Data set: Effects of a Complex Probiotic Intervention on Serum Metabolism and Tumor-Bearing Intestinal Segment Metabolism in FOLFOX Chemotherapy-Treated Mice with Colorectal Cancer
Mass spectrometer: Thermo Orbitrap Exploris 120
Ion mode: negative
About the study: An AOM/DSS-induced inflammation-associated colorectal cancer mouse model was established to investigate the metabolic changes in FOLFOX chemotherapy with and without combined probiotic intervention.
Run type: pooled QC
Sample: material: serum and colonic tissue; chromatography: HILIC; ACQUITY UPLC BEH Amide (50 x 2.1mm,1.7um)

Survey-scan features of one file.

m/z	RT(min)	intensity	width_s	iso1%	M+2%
768.529	1.16	5.5e5	6	44	40
96.922	1.16	5.3e5	11	-	-
844.558	1.16	5.2e5	7	-	-
405.204	1.16	5.1e5	12	22	30
427.261	1.16	5.0e5	5	28	25
222.026	1.16	4.8e5	7	-	-
136.891	1.16	4.5e5	14	-	-
816.529	1.16	4.5e5	14	59	-
818.542	1.16	4.0e5	6	-	-
227.043	1.16	3.5e5	13	-	-
397.177	1.16	3.4e5	9	-	-
811.551	1.16	2.6e5	11	43	-
125.900	1.16	2.2e5	9	-	-
867.610	1.16	2.0e5	6	-	-
135.894	1.16	1.7e5	13	-	-
894.492	1.16	1.6e5	4	63	-
866.463	1.16	1.5e5	3	-	-
739.536	1.16	1.5e5	5	-	-
577.300	1.16	1.5e5	13	-	-
738.539	1.16	1.5e5	7	-	-
347.083	1.16	1.4e5	3	-	-
532.285	1.16	9.5e4	3	-	-
132.900	1.16	9.4e4	3	-	-
868.464	1.16	9.1e4	3	-	-
734.532	1.16	8.4e4	3	-	-
169.833	1.16	7.7e4	4	-	-
110.899	1.17	1.6e6	10	-	-
307.083	1.17	3.5e5	3	-	-
253.018	1.17	3.4e5	4	-	-
112.896	1.17	3.0e5	10	-	-
144.869	1.17	2.5e5	9	-	-
146.866	1.17	2.3e5	9	-	-
212.032	1.17	2.1e5	14	-	-
868.557	1.17	1.9e5	15	-	-
335.078	1.17	1.9e5	4	-	-
281.014	1.17	1.6e5	7	-	-
403.188	1.17	1.3e5	6	-	-
229.040	1.17	1.0e5	5	-	-
552.308	1.17	8.3e4	8	-	-
244.095	1.18	8.4e4	3	-	-
208.985	1.19	4.8e5	14	-	-
210.982	1.19	1.7e5	14	-	-
847.346	1.20	1.1e5	5	-	-
846.016	1.20	9.3e4	3	-	-
839.662	1.21	1.7e5	19	-	-
981.672	1.21	1.2e5	19	-	-
840.327	1.21	1.2e5	8	-	-
308.073	1.22	7.0e5	6	-	-
515.991	1.22	2.1e5	25	-	-
162.842	1.22	1.6e5	11	-	-
841.332	1.22	1.6e5	30	-	-
767.333	1.22	1.6e5	8	-	-
982.338	1.22	1.5e5	21	-	-
731.332	1.22	1.5e5	18	-	-
550.660	1.22	1.4e5	9	-	-
639.665	1.22	1.2e5	7	-	-
932.002	1.22	1.1e5	5	-	-
848.013	1.22	9.9e4	3	-	-
836.006	1.23	7.7e5	31	-	-
245.077	1.23	7.2e5	5	-	-
836.673	1.23	6.5e5	30	28	89
87.972	1.23	4.4e5	31	-	-
785.000	1.23	4.4e5	31	-	-
696.662	1.23	4.1e5	24	-	-
231.027	1.23	3.8e5	13	-	-
693.333	1.23	3.5e5	31	-	-
784.334	1.23	3.3e5	31	-	-
259.021	1.23	2.6e5	14	-	-
782.337	1.23	2.4e5	30	-	-
229.011	1.23	2.2e5	25	-	-
692.668	1.23	2.2e5	31	-	-
1031.016	1.23	2.1e5	29	-	-
1053.673	1.23	2.1e5	4	-	-
641.662	1.23	2.0e5	29	-	-
1036.341	1.23	2.0e5	30	-	-
834.010	1.23	2.0e5	11	-	-
517.322	1.23	2.0e5	6	-	-
328.483	1.23	1.9e5	23	-	-
157.061	1.23	1.9e5	17	-	-
765.336	1.23	1.8e5	25	-	-
981.008	1.23	1.7e5	31	-	-
819.670	1.23	1.7e5	15	-	-
552.658	1.23	1.7e5	29	-	-
587.993	1.23	1.7e5	9	-	-
97.965	1.23	1.6e5	9	-	-
164.839	1.23	1.6e5	12	-	-
198.954	1.23	1.5e5	9	-	-
946.673	1.23	1.5e5	7	-	-
642.993	1.23	1.4e5	18	-	-
657.998	1.23	1.4e5	18	-	-
821.001	1.23	1.4e5	13	-	-
208.934	1.23	1.4e5	14	-	-
1049.681	1.23	1.3e5	12	-	-
1047.354	1.23	1.3e5	7	-	-
1062.023	1.23	1.3e5	8	-	-
870.009	1.23	1.2e5	5	-	-
106.922	1.23	1.2e5	5	-	-
233.024	1.23	1.1e5	10	-	-
698.659	1.23	1.1e5	5	-	-
838.003	1.24	1.1e6	31	-	-
140.975	1.24	9.7e5	31	-	-
837.337	1.24	8.5e5	31	-	-
195.975	1.24	8.3e5	31	-	-
193.978	1.24	5.6e5	31	-	-
148.028	1.24	5.5e5	5	-	-
695.331	1.24	5.5e5	30	-	-
695.996	1.24	5.4e5	30	-	-
980.676	1.24	5.3e5	31	-	-
835.341	1.24	5.1e5	15	24	-
693.999	1.24	5.0e5	21	-	-
197.972	1.24	3.9e5	31	-	-
144.969	1.24	3.5e5	31	-	-
783.669	1.24	3.5e5	25	-	-
498.989	1.24	3.4e5	8	-	-
802.002	1.24	3.3e5	29	-	-
1053.010	1.24	3.3e5	31	-	-
497.658	1.24	3.0e5	7	-	-
499.655	1.24	2.9e5	12	-	-
697.328	1.24	2.7e5	9	-	-
517.988	1.24	2.6e5	8	-	-
871.341	1.24	2.5e5	31	-	-
944.675	1.24	2.4e5	31	-	-
329.481	1.24	2.2e5	17	-	-
642.327	1.24	2.1e5	28	-	-
640.996	1.24	2.1e5	29	-	-
330.480	1.24	2.0e5	11	-	-
150.025	1.24	2.0e5	6	-	-
551.992	1.24	2.0e5	25	-	-
841.998	1.24	2.0e5	5	-	-
1049.017	1.24	2.0e5	30	-	-
781.671	1.24	1.9e5	21	-	-
301.981	1.24	1.9e5	29	-	-
553.989	1.24	1.9e5	8	-	-
356.982	1.24	1.9e5	23	-	-
516.657	1.24	1.9e5	21	-	-
677.663	1.24	1.8e5	30	-	-
786.331	1.24	1.8e5	30	-	-
1050.348	1.24	1.8e5	27	-	-
355.983	1.24	1.7e5	9	-	-
409.985	1.24	1.7e5	21	-	-
876.668	1.24	1.7e5	14	-	-
820.336	1.24	1.7e5	20	-	-
1030.349	1.24	1.7e5	11	-	-
515.325	1.24	1.7e5	11	-	-
1017.008	1.24	1.6e5	29	-	-
354.984	1.24	1.6e5	23	-	-
1054.338	1.24	1.6e5	19	-	-
640.331	1.24	1.6e5	23	-	-
781.007	1.24	1.6e5	5	-	-
604.329	1.24	1.5e5	3	-	-
623.328	1.24	1.5e5	5	-	-
1018.338	1.24	1.5e5	21	-	-
464.985	1.24	1.5e5	9	-	-
692.002	1.24	1.5e5	14	-	-
303.979	1.24	1.5e5	17	-	-
553.323	1.24	1.5e5	29	-	-
916.010	1.24	1.5e5	29	-	-
624.660	1.24	1.4e5	10	-	-
427.652	1.24	1.3e5	4	-	-
426.987	1.24	1.3e5	5	-	-
729.335	1.24	1.3e5	6	-	-
445.320	1.24	1.3e5	5	-	-
804.664	1.24	1.2e5	9	-	-
460.991	1.24	1.1e5	10	-	-
875.001	1.24	1.0e5	5	-	-
839.334	1.25	6.0e5	31	-	-
1050.681	1.25	5.6e5	31	-	-
694.665	1.25	4.8e5	27	-	-
873.339	1.25	3.9e5	31	28	-
1018.008	1.25	3.6e5	31	35	44
872.674	1.25	3.5e5	11	-	-
1035.011	1.25	3.0e5	31	-	-
498.324	1.25	2.9e5	11	-	-
785.667	1.25	2.9e5	9	-	-
731.997	1.25	2.5e5	30	-	-
125.946	1.25	2.3e5	21	-	-
926.342	1.25	2.3e5	29	-	-
927.673	1.25	2.3e5	31	-	-
606.327	1.25	2.2e5	11	-	-
676.997	1.25	2.2e5	7	-	-
605.661	1.25	2.0e5	14	-	-
1012.685	1.25	1.8e5	30	-	-
551.326	1.25	1.8e5	13	-	-
730.666	1.25	1.6e5	14	-	-
623.994	1.25	1.6e5	21	-	-
496.992	1.25	1.5e5	7	-	-
819.004	1.25	1.5e5	29	-	-
489.490	1.25	1.4e5	5	-	-
588.659	1.25	1.4e5	18	-	-
606.992	1.25	1.4e5	10	-	-
248.979	1.25	1.3e5	15	-	-
818.339	1.25	1.3e5	9	-	-
1026.015	1.25	1.3e5	16	-	-
112.051	1.25	1.3e5	5	-	-
108.919	1.25	1.2e5	29	-	-
136.863	1.25	1.1e5	19	-	-
978.344	1.25	1.1e5	7	-	-
461.989	1.25	1.0e5	6	-	-
250.975	1.25	9.9e4	5	-	-
554.655	1.25	9.6e4	6	-	-
428.318	1.25	9.5e4	6	-	-
136.034	1.27	6.5e5	6	-	-
1051.347	1.27	6.4e5	31	-	-
942.012	1.27	4.2e5	30	-	-
132.867	1.27	3.9e5	38	-	-
126.987	1.27	3.6e5	21	-	-
202.108	1.27	2.0e5	5	-	-
136.028	1.27	1.9e5	5	-	-
947.252	1.27	1.9e5	30	74	-
678.329	1.27	1.5e5	17	-	-
924.344	1.27	1.3e5	4	-	-
302.065	1.27	1.2e5	4	-	-
621.997	1.28	1.4e5	5	-	-
906.256	1.28	1.1e5	3	-	-
157.027	1.29	2.0e5	5	-	-
942.678	1.29	1.7e5	29	-	-
1013.010	1.29	1.3e5	14	-	-
257.077	1.30	6.1e5	6	-	-
293.054	1.30	3.3e5	5	-	-
125.994	1.30	1.8e5	22	-	-
1143.768	1.30	1.2e5	7	-	-
292.070	1.31	2.0e5	5	-	-
767.997	1.31	1.8e5	18	-	-
604.995	1.31	1.7e5	17	-	-
500.986	1.31	1.6e5	7	-	-
295.051	1.31	1.2e5	3	-	-
1080.012	1.32	2.1e5	28	-	-
1050.515	1.32	1.7e5	28	-	-
770.530	1.32	8.8e4	8	-	-
514.283	1.33	2.7e5	11	-	-
1035.676	1.33	2.5e5	29	-	-
784.501	1.33	2.0e5	28	-	-
1103.018	1.33	1.6e5	29	-	-
623.328	1.33	1.3e5	10	-	-
947.337	1.33	1.2e5	5	-	-
931.006	1.33	1.1e5	15	-	-
1156.520	1.33	1.1e5	5	-	-
1093.267	1.33	1.0e5	7	-	-
1012.014	1.34	1.9e5	30	-	-
1017.674	1.34	1.3e5	31	-	-
189.066	1.34	1.1e5	3	-	-
917.757	1.34	1.1e5	7	-	-
1078.764	1.34	8.8e4	5	111	-
872.007	1.35	3.3e5	15	-	-
730.999	1.35	2.2e5	29	100	-
928.761	1.35	1.4e5	17	-	-
240.035	1.35	1.4e5	6	-	-
1024.016	1.35	1.3e5	11	81	-
622.663	1.35	1.2e5	7	-	-
942.262	1.35	1.0e5	9	-	-
1119.263	1.35	8.7e4	5	-	-
1033.679	1.37	3.4e5	31	25	-
675.665	1.37	1.2e5	8	-	-
1104.766	1.37	1.0e5	7	-	-
732.996	1.37	9.9e4	9	-	-
426.987	1.37	8.5e4	5	-	-
1014.014	1.38	4.2e5	30	-	-
929.005	1.38	1.7e5	31	-	-
1146.265	1.38	1.4e5	23	-	-
1053.509	1.38	1.3e5	7	-	-
906.005	1.38	1.1e5	7	-	-
427.652	1.38	1.0e5	7	-	-
229.047	1.39	9.6e5	10	-	-
231.045	1.39	3.4e5	9	-	-
123.949	1.39	2.2e5	21	-	-
1104.519	1.39	1.9e5	29	-	-
1144.270	1.39	1.5e5	11	-	-
839.255	1.39	1.1e5	7	-	-
1062.763	1.39	9.8e4	6	94	-
1013.348	1.40	2.8e5	29	-	-
1171.270	1.40	2.4e5	13	88	-
890.507	1.40	1.9e5	10	-	-
1106.513	1.40	1.7e5	25	-	-
1091.265	1.40	1.6e5	15	75	-
660.661	1.40	1.5e5	27	-	-
1184.021	1.41	1.4e5	9	-	-
170.022	1.41	9.1e4	7	-	-
182.949	1.42	1.1e5	16	-	-
1173.266	1.43	1.9e5	27	-	-
984.005	1.43	1.6e5	17	-	-
624.660	1.43	9.8e4	10	-	-
920.004	1.44	1.8e5	28	-	-
837.751	1.44	1.8e5	29	-	-
163.039	1.44	1.7e5	16	-	-
892.505	1.44	1.5e5	17	-	-
460.318	1.44	1.4e5	9	-	-
1031.682	1.45	2.6e5	29	-	-
904.756	1.45	2.0e5	20	-	-
313.237	1.45	1.1e5	7	-	-
729.334	1.45	9.8e4	12	-	-
1131.515	1.45	9.7e4	7	105	-
944.509	1.47	8.8e5	29	-	-
1032.348	1.47	3.1e5	20	-	-
947.503	1.47	3.0e5	29	-	-
1107.012	1.47	2.7e5	27	-	-
1011.262	1.47	2.5e5	29	91	-
809.535	1.47	2.4e5	11	57	43
1184.519	1.47	2.0e5	24	-	-
498.292	1.47	1.7e5	9	-	-
782.505	1.47	1.6e5	14	-	-
943.011	1.48	6.6e5	30	-	-
1015.346	1.48	5.0e5	31	-	-
837.504	1.48	4.3e5	30	-	-
836.505	1.48	3.5e5	29	-	-
496.295	1.48	2.8e5	10	-	-
730.499	1.48	2.3e5	29	-	-
1170.771	1.48	2.0e5	26	-	-
933.255	1.48	1.8e5	28	-	-
1034.012	1.48	1.3e5	17	-	-
920.503	1.48	1.1e5	4	-	-
287.089	1.48	1.1e5	7	-	-
947.337	1.48	1.1e5	3	-	-
865.595	1.48	1.1e5	6	-	-
918.007	1.49	2.5e5	31	-	-
1077.515	1.49	2.4e5	29	-	-
1158.018	1.49	2.3e5	21	-	-
1145.268	1.49	1.9e5	28	95	-
1186.018	1.49	1.3e5	25	-	-
1090.268	1.49	1.1e5	9	-	-
840.332	1.49	1.1e5	5	-	-
1067.260	1.49	9.0e4	8	-	-
946.506	1.50	5.7e5	29	-	-
1048.684	1.50	3.0e5	30	-	-
927.007	1.50	2.7e5	24	-	-
697.993	1.50	2.2e5	10	-	-
946.673	1.50	2.0e5	19	-	-
925.011	1.50	1.9e5	30	-	-
1014.349	1.50	1.4e5	11	-	-
694.999	1.50	1.1e5	5	-	-
698.658	1.50	1.0e5	7	-	-
837.566	1.51	5.6e5	11	55	-
1049.350	1.51	4.1e5	31	-	-
730.000	1.51	3.2e5	30	-	-
351.056	1.51	3.2e5	3	-	-
196.047	1.51	2.6e5	3	-	-
928.339	1.51	1.8e5	30	-	-
1065.761	1.51	1.7e5	18	-	-
867.610	1.51	1.7e5	16	-	-
1009.763	1.51	1.6e5	28	-	-
194.010	1.51	1.5e5	3	-	-
1079.262	1.51	1.2e5	12	-	-
837.259	1.51	1.2e5	23	-	-
877.255	1.51	1.2e5	5	-	-
839.581	1.52	1.8e6	13	50	-
158.033	1.52	1.5e6	6	-	-
140.010	1.52	1.1e6	6	-	-
942.511	1.52	4.6e5	28	-	-
978.679	1.52	4.2e5	31	40	-
1078.014	1.52	3.3e5	29	-	-
982.673	1.52	3.3e5	31	-	-
220.031	1.52	2.2e5	7	-	-
1076.517	1.52	1.8e5	25	-	-
519.244	1.52	1.5e5	3	-	-
933.753	1.52	1.5e5	15	-	-
924.345	1.52	1.3e5	17	-	-
1033.346	1.52	1.3e5	17	-	-
131.071	1.52	1.2e5	7	-	-
818.339	1.52	1.2e5	5	-	-
1132.516	1.52	1.1e5	13	-	-
1050.015	1.53	6.3e5	31	63	-
837.005	1.53	5.7e5	31	-	-
1016.011	1.53	5.3e5	31	-	-
979.345	1.53	5.2e5	31	-	-
944.258	1.53	3.5e5	28	-	-
931.757	1.53	3.0e5	30	101	-
1005.684	1.53	2.3e5	4	-	-
869.621	1.53	1.8e5	11	-	-
873.669	1.53	1.5e5	5	-	-
999.639	1.53	1.5e5	3	-	-
918.257	1.53	1.3e5	6	-	-
971.009	1.53	1.3e5	7	-	-
311.222	1.54	1.8e6	7	19	-
1033.013	1.54	3.5e5	31	-	-
945.340	1.54	2.3e5	31	-	-
1104.017	1.54	2.3e5	27	-	-
943.261	1.54	2.1e5	28	-	-
1025.012	1.54	1.8e5	9	86	-
1184.021	1.54	1.7e5	12	91	-
868.614	1.54	1.7e5	10	-	-
1143.769	1.54	1.6e5	16	-	-
899.548	1.54	1.5e5	19	-	-
941.014	1.54	1.5e5	23	-	-
930.011	1.54	1.4e5	5	-	-
943.510	1.55	7.3e5	30	-	-
1011.759	1.55	2.6e5	29	-	-
1019.339	1.55	2.3e5	28	-	-
1105.515	1.55	2.1e5	22	97	-
1010.263	1.55	2.0e5	27	-	-
1170.270	1.55	1.9e5	26	-	-
1078.762	1.55	1.5e5	9	-	-
1063.267	1.55	1.4e5	9	-	-
838.747	1.55	1.4e5	22	-	-
782.004	1.55	1.4e5	23	-	-
93.511	1.55	1.1e5	7	-	-
1078.514	1.56	3.0e5	29	90	-
1064.266	1.56	2.3e5	29	103	-
929.261	1.56	2.1e5	13	-	-
943.343	1.56	2.0e5	30	-	-
1091.763	1.56	1.7e5	19	82	-
915.513	1.56	1.6e5	31	-	-
